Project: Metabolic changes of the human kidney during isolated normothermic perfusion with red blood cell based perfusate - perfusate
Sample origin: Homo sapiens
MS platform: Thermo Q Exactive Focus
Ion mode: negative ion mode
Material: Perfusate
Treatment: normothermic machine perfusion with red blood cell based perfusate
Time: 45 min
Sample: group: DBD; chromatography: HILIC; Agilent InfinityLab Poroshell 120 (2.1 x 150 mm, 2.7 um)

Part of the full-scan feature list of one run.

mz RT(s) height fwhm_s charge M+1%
146.966 103 2.8e6 25 - -
243.899 105 1.3e6 6 - -
245.894 105 4.5e5 6 - -
132.868 106 6.4e5 23 - -
216.880 107 4.5e5 7 - -
189.861 107 4.2e5 7 - -
134.865 107 4.0e5 20 - -
136.892 111 3.4e6 8 - -
135.895 111 1.2e6 8 - -
134.895 112 1.2e7 8 - -
132.900 112 7.1e5 8 - -
182.093 113 8.0e5 51 - -
216.853 114 3.5e5 11 - -
250.054 115 1.3e6 5 1 11
230.013 115 8.4e5 6 1 7
115.921 116 3.4e6 8 1 11
130.944 116 2.4e6 8 - -
172.958 116 4.2e5 6 - -
94.980 116 9.7e5 8 - -
132.923 116 4.8e5 7 - -
155.002 116 5.3e6 8 - -
260.023 118 1.2e6 6 1 10
121.031 118 4.7e5 8 - -
303.232 119 8.9e5 3 1 21
130.957 119 8.6e5 8 - -
281.248 119 2.3e7 3 1 20
377.236 119 1.1e6 2 1 19
317.225 119 9.6e5 3 1 21
114.934 119 7.1e5 7 - -
311.168 119 4.7e5 7 1 21
325.184 119 4.7e5 7 1 19
224.062 119 3.9e5 4 2 20
283.264 119 2.8e7 3 1 19
279.233 119 7.4e6 3 1 18
379.251 119 1.3e6 2 1 20
269.248 119 1.1e6 2 1 17
319.240 119 9.4e5 2 1 19
267.233 119 4.4e5 2 1 18
345.281 119 3.6e5 2 1 20
330.918 119 3.4e5 10 1 27
255.233 120 5.6e7 2 1 17
116.928 120 1.5e7 8 - -
253.217 120 4.0e6 2 1 15
87.009 120 2.6e6 8 1 4
351.220 120 2.2e6 2 1 19
117.928 120 1.7e6 8 1 8
165.019 120 1.3e6 13 1 9
291.209 120 8.8e5 2 1 16
277.217 120 6.6e5 2 1 16
315.253 120 6.6e5 2 1 31
241.217 120 1.6e6 2 1 14
140.986 120 1.2e6 9 - -
90.019 120 1.1e6 8 - -
151.051 120 1.0e6 3 1 7
350.358 120 7.1e5 2 1 15
78.919 120 6.4e5 8 - -
119.947 120 6.1e5 15 - -
273.091 120 5.3e5 3 1 12
118.927 120 4.2e5 8 - -
254.371 120 2.3e7 2 1 14
253.365 120 5.1e6 2 - -
227.201 120 3.9e6 2 1 14
322.055 120 3.3e6 9 1 7
236.038 120 1.2e6 2 1 14
115.040 120 7.3e5 9 - -
229.057 120 7.3e5 3 1 8
80.917 120 7.0e5 8 - -
314.392 120 6.8e5 2 1 20
252.358 120 6.4e5 2 - -
223.097 120 5.5e5 5 1 11
201.063 120 5.0e5 3 - -
171.023 121 1.9e6 3 1 5
92.928 121 1.3e6 132 - -
199.170 122 8.4e5 3 1 12
277.144 122 6.6e5 3 1 17
268.166 122 4.4e5 3 1 13
157.123 122 7.2e6 4 1 9
115.007 122 1.4e6 78 1 4
171.139 123 1.3e6 4 - -
293.175 123 2.0e6 4 1 15
329.152 123 7.3e5 4 1 18
129.056 124 9.0e6 5 1 6
143.107 124 4.0e7 4 1 8
203.129 124 3.4e5 4 1 12
144.045 125 4.0e5 4 - -
129.092 127 9.1e5 7 - -
111.020 128 7.9e5 17 - -
194.906 130 2.4e6 44 - -
141.092 130 1.4e6 8 1 8
195.906 130 3.5e5 26 - -
299.045 132 8.4e5 19 - -
187.134 134 8.2e5 12 1 9
115.076 135 9.7e5 20 1 6
157.087 136 6.6e5 25 - -
134.865 141 4.4e5 65 - -
389.137 154 6.8e5 30 1 22
353.160 155 2.6e6 30 1 18
195.079 160 9.8e5 33 1 9
171.008 161 1.9e6 12 - -
90.019 169 8.6e5 41 - -
239.055 169 5.0e5 19 - -
279.039 178 2.5e6 25 1 9
149.072 178 6.4e5 90 - -
281.036 180 7.5e5 25 - -
187.003 185 4.0e5 30 - -
151.026 188 1.5e7 28 1 5
136.028 191 4.3e5 29 1 5
135.031 192 3.7e7 31 1 5
173.005 192 3.4e6 31 - -
92.025 192 5.6e5 29 - -
171.008 193 1.0e7 31 1 5
94.925 198 9.0e5 129 - -
208.934 200 4.8e5 58 - -
108.920 203 3.7e5 40 - -
185.022 203 5.2e5 37 - -
252.941 203 5.1e5 44 - -
198.954 204 4.4e5 38 - -
70.946 205 1.6e6 49 - -
87.972 205 1.1e6 44 - -
89.970 205 8.5e5 43 - -
142.973 206 3.2e6 42 - -
140.976 206 3.1e6 41 - -
195.976 206 2.0e6 39 - -
193.979 206 1.5e6 39 - -
72.943 206 1.3e6 50 - -
144.970 206 1.1e6 40 - -
197.973 206 1.0e6 37 - -
125.946 206 6.0e5 40 - -
123.949 206 5.5e5 40 - -
330.918 206 4.3e5 41 - -
220.971 211 6.3e5 70 - -
162.842 211 6.9e5 95 - -
158.939 213 1.0e6 63 - -
164.839 213 7.0e5 95 - -
271.076 214 3.6e6 35 1 11
238.913 217 3.4e5 58 - -
150.025 217 2.5e6 33 - -
174.964 218 6.5e5 16 1 12
159.939 218 4.5e5 112 - -
369.155 218 1.2e6 102 - -
98.967 218 5.2e5 45 - -
405.132 218 5.1e5 29 1 20
148.028 219 7.3e6 33 1 5
96.970 219 1.4e6 132 - -
165.019 222 1.7e6 21 1 8
131.035 222 1.0e6 12 1 8
87.045 222 4.8e5 22 1 6
131.071 223 5.5e6 22 1 6
160.935 226 1.7e6 36 - -
137.892 226 4.4e5 59 - -
261.087 229 3.8e5 27 - -
146.046 233 4.2e5 79 - -
178.051 234 2.0e6 58 - -
135.971 235 4.0e5 94 - -
135.894 235 1.8e6 139 - -
136.892 239 5.0e6 139 - -
112.051 240 1.6e7 32 1 4
134.895 241 1.7e7 139 - -
132.900 241 1.0e6 53 - -
175.047 241 4.7e5 30 - -
119.947 242 4.7e5 65 - -
146.966 245 2.1e6 76 - -
125.024 248 6.5e5 34 - -
109.041 265 3.7e5 409 - -
146.028 277 3.4e5 43 - -
133.077 284 4.2e5 333 - -
101.024 296 8.3e5 46 - -
267.073 296 4.4e5 50 - -
187.042 328 2.1e7 41 - -
186.045 328 4.8e6 41 - -
179.056 328 2.3e6 39 - -
189.049 328 1.1e6 40 - -
191.055 328 9.6e5 40 - -
158.072 328 9.4e5 425 - -
192.058 328 5.1e5 41 - -
204.048 328 1.1e6 42 1 9
146.983 329 3.8e5 73 - -
376.110 329 3.4e5 50 - -
89.024 331 9.0e7 48 1 5
189.055 331 5.0e6 41 - -
182.066 331 2.5e6 37 - -
174.037 331 3.9e5 64 - -
92.034 332 5.3e7 48 - -
190.052 332 2.2e7 41 - -
193.062 332 5.8e6 41 - -
201.038 332 1.0e6 41 - -
188.045 334 1.8e6 41 - -
192.065 334 1.2e6 41 - -
171.027 336 7.0e5 75 - -
245.093 346 1.1e6 30 1 15
201.057 398 5.7e5 46 - -
103.040 403 6.0e6 41 - -
160.935 418 4.0e5 134 - -
73.029 439 7.9e5 414 - -
186.103 461 1.6e6 55 - -
223.050 467 1.5e6 45 - -
217.030 467 5.0e5 44 - -
221.053 468 4.7e6 49 - -
215.033 468 1.6e6 48 - -
285.001 468 5.6e5 60 - -
